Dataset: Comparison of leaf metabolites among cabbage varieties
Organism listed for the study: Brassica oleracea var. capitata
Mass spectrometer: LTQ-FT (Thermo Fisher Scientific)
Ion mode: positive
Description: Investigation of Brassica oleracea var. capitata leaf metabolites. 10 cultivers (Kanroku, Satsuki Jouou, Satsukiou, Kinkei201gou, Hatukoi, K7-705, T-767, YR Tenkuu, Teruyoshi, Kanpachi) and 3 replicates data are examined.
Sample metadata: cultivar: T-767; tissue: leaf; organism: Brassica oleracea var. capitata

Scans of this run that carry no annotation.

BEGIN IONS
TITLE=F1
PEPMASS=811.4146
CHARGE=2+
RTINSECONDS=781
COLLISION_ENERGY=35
1223.622 2
1222.515 6
1221.517 5
1166.573 3
1165.560 12
1164.598 15
1066.555 4
1065.514 7
995.466 2
994.468 5
802.107 6
801.373 2
793.636 9
792.763 2
788.980 5
788.144 19
737.488 22
736.622 100
728.432 3
727.747 6
723.084 11
722.433 6
680.537 33
679.821 22
666.913 3
666.102 12
308.203 2
END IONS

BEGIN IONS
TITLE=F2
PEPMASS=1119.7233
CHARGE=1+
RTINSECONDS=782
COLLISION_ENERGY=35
920.339 100
878.459 18
END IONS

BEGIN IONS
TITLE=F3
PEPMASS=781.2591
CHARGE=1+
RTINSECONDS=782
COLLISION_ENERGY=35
764.293 49
762.993 16
704.061 37
698.611 67
697.590 100
683.089 11
663.508 29
625.760 50
599.300 26
463.079 32
389.884 26
END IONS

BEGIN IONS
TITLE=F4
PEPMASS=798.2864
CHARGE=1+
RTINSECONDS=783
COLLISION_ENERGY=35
789.630 100
780.477 84
761.819 16
751.669 18
735.613 49
617.995 14
END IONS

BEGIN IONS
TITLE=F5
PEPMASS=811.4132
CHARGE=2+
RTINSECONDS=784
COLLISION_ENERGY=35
1222.482 5
1221.610 4
1166.595 3
1165.602 13
1164.551 15
1066.492 8
1065.476 7
995.584 2
994.486 3
801.861 5
794.540 2
793.467 8
788.915 4
788.150 18
737.500 23
736.643 100
728.503 4
727.780 3
723.472 3
722.722 14
681.687 3
680.935 10
680.104 49
666.999 4
666.148 9
538.378 3
456.244 3
308.250 2
END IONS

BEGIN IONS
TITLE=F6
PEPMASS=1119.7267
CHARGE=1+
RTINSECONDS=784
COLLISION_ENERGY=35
1073.060 77
977.759 39
955.956 75
896.641 100
758.224 42
666.519 55
END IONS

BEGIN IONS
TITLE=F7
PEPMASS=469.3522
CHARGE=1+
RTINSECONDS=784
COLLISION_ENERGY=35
459.714 12
451.459 65
448.961 14
442.071 8
426.122 7
423.242 17
407.378 22
405.072 12
388.739 14
379.013 85
373.348 13
367.230 18
353.254 10
351.057 10
341.006 12
339.977 40
337.958 6
322.112 8
319.262 7
317.026 9
308.208 21
307.092 100
295.721 19
280.048 9
265.151 11
261.161 9
237.131 5
205.160 5
END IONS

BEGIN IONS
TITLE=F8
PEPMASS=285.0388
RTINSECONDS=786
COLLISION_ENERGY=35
269.075 3
267.037 9
243.106 9
225.090 5
223.047 4
197.206 4
155.103 4
153.046 15
123.145 5
122.098 100
105.094 29
END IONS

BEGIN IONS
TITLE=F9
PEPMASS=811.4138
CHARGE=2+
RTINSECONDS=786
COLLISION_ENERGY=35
1223.643 2
1222.597 5
1221.717 3
1166.635 4
1165.594 11
1164.627 8
1066.513 7
1065.383 4
995.511 3
994.406 3
801.992 4
793.942 6
793.268 3
788.529 14
737.873 6
736.904 100
728.322 4
723.496 3
722.778 10
680.938 11
680.226 40
666.966 2
666.235 9
538.336 2
308.275 3
END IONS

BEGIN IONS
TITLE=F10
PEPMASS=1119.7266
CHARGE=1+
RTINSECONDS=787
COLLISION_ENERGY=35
746.654 100
598.673 53
END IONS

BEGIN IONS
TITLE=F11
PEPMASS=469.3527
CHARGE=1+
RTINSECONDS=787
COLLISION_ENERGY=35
455.061 4
454.164 24
451.077 100
434.110 6
433.403 11
428.474 15
427.683 29
405.225 3
402.939 20
387.047 5
380.408 8
378.987 38
377.078 26
370.890 12
369.787 3
355.314 6
352.983 4
346.019 9
340.234 4
330.076 4
308.070 4
307.098 12
305.354 3
282.268 4
248.230 4
209.132 5
178.942 7
174.993 5
END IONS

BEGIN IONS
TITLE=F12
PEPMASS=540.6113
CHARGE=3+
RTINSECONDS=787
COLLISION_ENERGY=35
808.454 3
736.452 100
725.320 3
626.149 3
524.896 4
523.219 20
522.055 10
509.747 8
494.890 3
472.061 8
465.487 6
443.358 10
411.003 33
382.541 4
378.051 10
364.029 7
348.770 3
346.429 5
337.110 20
336.075 54
320.203 3
308.063 8
265.192 16
251.089 6
233.059 8
231.031 3
223.056 15
213.327 3
END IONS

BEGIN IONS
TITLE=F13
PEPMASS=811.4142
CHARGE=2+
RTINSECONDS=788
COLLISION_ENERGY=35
1359.252 2
1223.614 3
1222.536 8
1221.664 4
1166.600 6
1165.543 17
1164.611 11
1066.472 7
1065.512 4
995.521 3
994.376 3
802.447 3
801.665 3
794.596 3
793.681 10
789.174 7
788.338 15
737.474 32
736.754 100
728.508 5
727.779 3
723.051 12
722.290 3
681.014 14
680.234 49
666.590 9
665.757 5
308.212 3
END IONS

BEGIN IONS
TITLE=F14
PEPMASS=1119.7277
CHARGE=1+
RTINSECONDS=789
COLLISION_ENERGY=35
897.107 100
688.986 66
END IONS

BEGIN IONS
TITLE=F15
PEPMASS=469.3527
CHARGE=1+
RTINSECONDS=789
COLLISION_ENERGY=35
461.065 41
455.967 19
454.010 19
452.153 47
450.973 100
439.133 16
433.272 44
427.867 48
423.145 14
421.334 26
411.347 54
406.270 16
387.682 58
377.911 14
377.062 19
371.264 12
353.031 16
351.088 18
348.109 41
340.165 32
336.158 16
332.086 12
327.261 26
308.202 22
307.117 24
293.235 19
292.356 15
203.020 18
END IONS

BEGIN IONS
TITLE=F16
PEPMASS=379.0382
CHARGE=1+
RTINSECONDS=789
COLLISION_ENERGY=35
310.932 100
309.970 31
END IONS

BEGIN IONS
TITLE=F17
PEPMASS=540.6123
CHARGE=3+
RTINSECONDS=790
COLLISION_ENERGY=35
737.047 19
736.392 76
656.867 45
529.342 60
525.801 44
523.245 11
522.043 46
491.039 21
474.788 21
448.296 20
446.746 24
444.224 42
443.312 28
435.013 19
411.038 78
407.224 11
378.450 48
367.062 15
363.394 19
346.014 60
337.055 15
336.138 100
317.832 13
308.810 22
308.175 43
289.926 17
286.120 44
179.031 21
END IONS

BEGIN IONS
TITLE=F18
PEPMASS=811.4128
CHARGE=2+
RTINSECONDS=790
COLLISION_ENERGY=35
1223.561 3
1222.560 9
1221.585 3
1166.641 4
1165.598 18
1164.620 12
1067.392 2
1066.547 8
1065.638 4
995.503 4
994.519 3
801.881 5
794.158 2
793.463 9
789.115 8
788.227 13
737.448 28
736.746 100
728.157 6
723.487 5
722.753 11
681.257 4
680.436 45
679.827 13
666.937 7
666.133 14
END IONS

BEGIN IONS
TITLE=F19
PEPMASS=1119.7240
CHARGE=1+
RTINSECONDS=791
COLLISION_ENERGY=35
1057.860 52
890.894 100
END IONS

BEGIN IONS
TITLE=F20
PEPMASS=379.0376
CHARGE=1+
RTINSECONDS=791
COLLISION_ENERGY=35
310.957 100
309.977 31
END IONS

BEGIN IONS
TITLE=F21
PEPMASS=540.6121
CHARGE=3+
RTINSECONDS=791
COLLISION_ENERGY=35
1179.029 3
736.439 100
583.323 8
525.665 9
523.372 5
521.762 3
509.625 23
506.264 2
505.397 2
496.924 2
491.357 19
483.003 4
474.590 2
466.392 2
443.076 8
434.795 3
411.302 12
410.697 6
407.215 2
379.291 6
346.033 4
336.857 5
336.181 4
335.407 2
327.419 5
308.071 2
294.028 2
213.099 2
END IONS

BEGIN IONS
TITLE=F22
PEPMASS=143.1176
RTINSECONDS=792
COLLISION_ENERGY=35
128.991 2
126.110 21
125.041 100
120.047 9
115.094 6
102.109 75
98.985 4
98.107 4
97.126 17
END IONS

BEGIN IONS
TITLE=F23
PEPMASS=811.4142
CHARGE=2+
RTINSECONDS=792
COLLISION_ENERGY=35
1223.705 3
1222.543 9
1221.577 4
1166.540 7
1165.578 14
1164.622 11
1067.570 2
1066.492 6
1065.528 3
995.420 4
994.502 3
802.024 4
793.906 6
793.234 6
788.495 25
737.515 37
736.741 100
727.966 5
723.548 4
722.805 13
681.030 14
680.213 49
666.276 16
456.183 3
439.070 2
308.274 4
END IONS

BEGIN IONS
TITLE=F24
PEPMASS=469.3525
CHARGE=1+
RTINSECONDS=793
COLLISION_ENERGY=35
452.213 71
451.052 100
441.946 39
435.920 21
433.004 19
427.912 21
427.283 25
423.203 23
413.427 40
412.429 83
410.019 26
409.015 22
405.269 54
396.743 35
392.375 17
389.096 18
385.866 10
382.207 16
379.961 46
371.301 34
357.689 28
337.260 56
335.711 13
332.278 13
293.202 37
269.916 17
180.219 12
147.085 10
END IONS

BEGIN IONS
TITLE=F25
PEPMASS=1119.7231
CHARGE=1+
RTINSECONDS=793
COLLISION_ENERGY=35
1020.377 100
1008.286 43
598.156 30
END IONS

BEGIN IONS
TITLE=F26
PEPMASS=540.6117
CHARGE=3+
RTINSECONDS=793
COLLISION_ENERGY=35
782.118 7
736.234 100
626.582 14
550.455 25
523.223 22
522.531 38
516.218 21
496.754 11
443.258 58
432.880 59
431.013 16
428.105 4
427.295 9
411.268 32
407.157 7
393.057 4
378.311 34
376.946 10
348.366 26
346.273 20
336.163 12
329.221 9
328.219 6
309.583 6
308.201 30
300.077 28
293.232 14
END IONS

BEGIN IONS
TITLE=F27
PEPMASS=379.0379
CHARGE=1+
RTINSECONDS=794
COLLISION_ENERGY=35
310.948 100
309.977 32
END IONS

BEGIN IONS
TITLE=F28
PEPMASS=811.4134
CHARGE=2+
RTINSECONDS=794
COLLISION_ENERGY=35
1222.585 7
1221.639 4
1166.560 3
1165.630 11
1164.666 13
1066.449 6
1065.448 5
995.394 4
802.523 2
801.717 4
794.012 8
793.260 5
788.567 17
787.883 4
737.533 22
736.729 100
727.965 4
723.440 5
722.685 12
681.593 3
680.946 9
680.127 47
666.966 3
666.225 13
308.320 3
END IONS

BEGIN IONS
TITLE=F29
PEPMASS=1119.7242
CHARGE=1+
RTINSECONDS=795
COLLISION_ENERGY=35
1091.817 48
723.355 100
END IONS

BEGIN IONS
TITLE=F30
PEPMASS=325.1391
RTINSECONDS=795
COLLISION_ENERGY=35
307.865 44
307.046 8
279.049 2
269.262 55
268.215 100
261.235 2
212.272 4
146.072 51
END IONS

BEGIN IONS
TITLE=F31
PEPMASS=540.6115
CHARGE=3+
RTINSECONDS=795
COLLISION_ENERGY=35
1146.483 22
1065.631 12
736.527 22
523.032 14
522.159 35
498.899 27
476.304 10
455.269 15
444.367 23
442.798 19
425.245 10
411.274 64
409.007 26
408.402 8
407.443 26
378.139 29
348.133 8
345.875 12
336.968 8
336.203 100
327.120 11
315.235 6
310.209 16
307.864 28
290.903 20
271.233 15
259.316 15
249.405 23
END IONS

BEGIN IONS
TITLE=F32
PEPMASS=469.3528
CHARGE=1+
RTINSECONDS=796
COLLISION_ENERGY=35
452.126 17
451.190 100
445.380 23
441.806 35
428.246 15
426.750 11
422.816 28
419.763 8
415.859 16
413.384 12
412.443 28
409.972 24
408.661 17
404.714 20
388.429 14
377.109 15
368.268 23
352.095 28
351.144 41
340.115 20
339.228 13
329.140 13
308.147 19
307.009 29
249.019 25
245.257 10
227.166 21
192.936 20
END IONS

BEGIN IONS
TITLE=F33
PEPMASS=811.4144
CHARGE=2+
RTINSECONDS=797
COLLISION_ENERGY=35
1223.573 2
1222.582 6
1221.490 6
1166.492 4
1165.577 13
1164.577 14
1066.593 5
1065.424 6
995.547 3
994.414 3
801.867 8
793.571 10
789.203 5
788.195 21
737.460 21
736.631 100
728.405 2
727.705 4
723.567 5
722.736 15
680.961 18
680.078 50
667.057 4
666.123 14
538.354 3
308.276 4
END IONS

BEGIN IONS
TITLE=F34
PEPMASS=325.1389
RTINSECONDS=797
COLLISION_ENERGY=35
307.960 52
307.035 13
305.789 2
281.965 2
279.041 2
269.187 62
268.185 100
146.171 63
END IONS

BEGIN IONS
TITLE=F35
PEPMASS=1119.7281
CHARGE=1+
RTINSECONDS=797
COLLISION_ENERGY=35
1101.525 100
980.884 88
END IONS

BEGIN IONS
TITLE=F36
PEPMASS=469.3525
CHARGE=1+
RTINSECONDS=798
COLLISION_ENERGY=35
459.820 22
454.867 37
452.302 100
451.035 64
430.521 30
427.705 80
424.853 25
422.894 43
415.457 13
413.209 15
411.115 28
408.805 25
406.462 23
394.278 9
387.863 18
380.103 11
377.251 61
374.233 42
356.963 22
354.332 23
340.064 100
336.084 17
317.134 19
311.968 10
308.142 46
306.978 48
228.127 26
213.095 51
END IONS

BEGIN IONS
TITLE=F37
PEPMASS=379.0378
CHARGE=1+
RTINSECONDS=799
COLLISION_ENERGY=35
310.965 100
309.978 31
END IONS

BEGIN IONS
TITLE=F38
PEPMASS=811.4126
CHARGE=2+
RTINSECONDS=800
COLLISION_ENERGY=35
1222.574 5
1221.557 6
1166.598 4
1165.592 12
1164.485 15
1066.438 4
1065.474 8
995.503 3
994.445 4
801.674 6
794.025 5
793.137 6
788.537 13
787.812 10
737.462 19
736.592 100
728.651 2
727.954 4
727.320 3
723.520 2
722.682 14
680.949 10
680.080 53
666.527 9
665.781 8
END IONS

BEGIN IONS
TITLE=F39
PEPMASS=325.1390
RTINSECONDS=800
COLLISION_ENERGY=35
307.911 78
307.013 15
269.143 58
268.198 54
212.164 3
146.097 100
END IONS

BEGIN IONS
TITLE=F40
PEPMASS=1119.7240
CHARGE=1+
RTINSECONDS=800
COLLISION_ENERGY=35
1086.673 100
1061.826 98
END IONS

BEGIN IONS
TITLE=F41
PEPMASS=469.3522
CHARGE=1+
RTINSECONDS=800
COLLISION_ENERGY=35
451.975 32
451.029 100
449.405 19
437.453 17
427.963 13
424.120 21
423.120 45
413.217 23
411.853 45
407.799 11
407.132 34
405.965 20
405.149 15
394.067 17
391.280 19
387.415 25
383.238 29
380.977 24
380.301 16
359.374 17
350.399 13
348.982 17
340.130 23
335.069 14
308.095 30
307.255 41
274.251 14
240.898 24
END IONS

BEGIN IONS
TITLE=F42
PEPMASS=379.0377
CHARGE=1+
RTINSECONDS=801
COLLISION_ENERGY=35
310.944 100
309.973 30
END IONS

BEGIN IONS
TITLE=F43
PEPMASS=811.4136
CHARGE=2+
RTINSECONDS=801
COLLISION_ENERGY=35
1222.633 7
1221.538 4
1166.638 4
1165.604 11
1164.570 10
1066.492 6
1065.499 6
995.554 4
793.605 6
788.979 4
788.298 14
738.022 3
736.880 100
728.414 3
727.764 3
723.488 4
722.668 11
681.038 9
680.262 43
667.127 2
666.286 14
308.145 2
END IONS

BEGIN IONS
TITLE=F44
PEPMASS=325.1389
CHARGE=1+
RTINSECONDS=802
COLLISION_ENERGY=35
307.980 58
307.164 19
282.164 2
269.152 56
268.154 100
212.165 3
146.104 82
END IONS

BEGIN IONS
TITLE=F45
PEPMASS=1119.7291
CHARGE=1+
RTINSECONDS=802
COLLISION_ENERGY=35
681.036 100
END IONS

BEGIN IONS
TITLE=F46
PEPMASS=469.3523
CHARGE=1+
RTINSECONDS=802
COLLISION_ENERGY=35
461.365 28
457.332 33
455.434 10
454.009 30
452.292 38
451.674 24
451.059 100
432.949 40
423.333 13
412.442 59
393.805 12
393.202 17
383.099 13
376.871 18
369.355 17
354.047 8
349.282 9
340.416 35
337.218 16
310.737 20
308.357 73
306.141 12
302.336 11
289.168 22
267.062 30
243.169 26
213.101 9
184.003 10
END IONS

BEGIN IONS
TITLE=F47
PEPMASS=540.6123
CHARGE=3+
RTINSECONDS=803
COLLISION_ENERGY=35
737.026 19
736.264 24
581.056 13
523.424 15
522.249 73
512.225 28
510.784 25
506.062 20
497.851 27
495.473 15
491.576 20
470.367 18
458.317 20
437.974 21
412.093 37
411.125 100
394.988 27
380.460 27
379.526 17
377.969 43
369.198 36
348.172 77
337.388 28
336.205 24
308.185 37
231.016 11
213.125 10
197.071 20
END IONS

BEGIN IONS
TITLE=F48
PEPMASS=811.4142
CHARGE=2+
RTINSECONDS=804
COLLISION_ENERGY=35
1223.615 3
1222.602 7
1221.546 2
1166.577 6
1165.559 13
1164.566 9
1066.491 6
1065.512 7
995.544 3
994.455 4
801.853 3
794.067 6
793.274 5
788.645 21
787.903 5
737.473 19
736.753 100
728.404 4
727.661 5
723.562 5
722.765 14
681.573 2
680.912 11
680.152 43
667.043 3
666.254 9
538.247 2
308.278 2
END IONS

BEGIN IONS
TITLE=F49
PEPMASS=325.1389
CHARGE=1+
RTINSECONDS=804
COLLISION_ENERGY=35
307.889 79
306.923 9
305.999 3
269.187 38
268.202 61
146.102 100
END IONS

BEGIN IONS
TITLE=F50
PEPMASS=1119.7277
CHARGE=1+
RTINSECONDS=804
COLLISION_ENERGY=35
972.209 79
894.150 56
712.985 21
519.863 100
END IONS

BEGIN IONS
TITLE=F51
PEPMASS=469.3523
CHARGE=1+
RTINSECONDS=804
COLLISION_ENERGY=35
461.934 7
451.017 100
449.442 4
448.436 23
441.795 5
433.168 19
428.864 49
422.721 4
415.900 7
412.492 9
408.931 9
404.041 7
393.116 4
392.033 3
383.080 3
381.257 4
379.290 5
371.169 21
367.062 7
355.238 5
340.820 6
340.139 48
322.031 5
308.173 29
307.030 46
278.941 4
239.288 4
175.109 6
END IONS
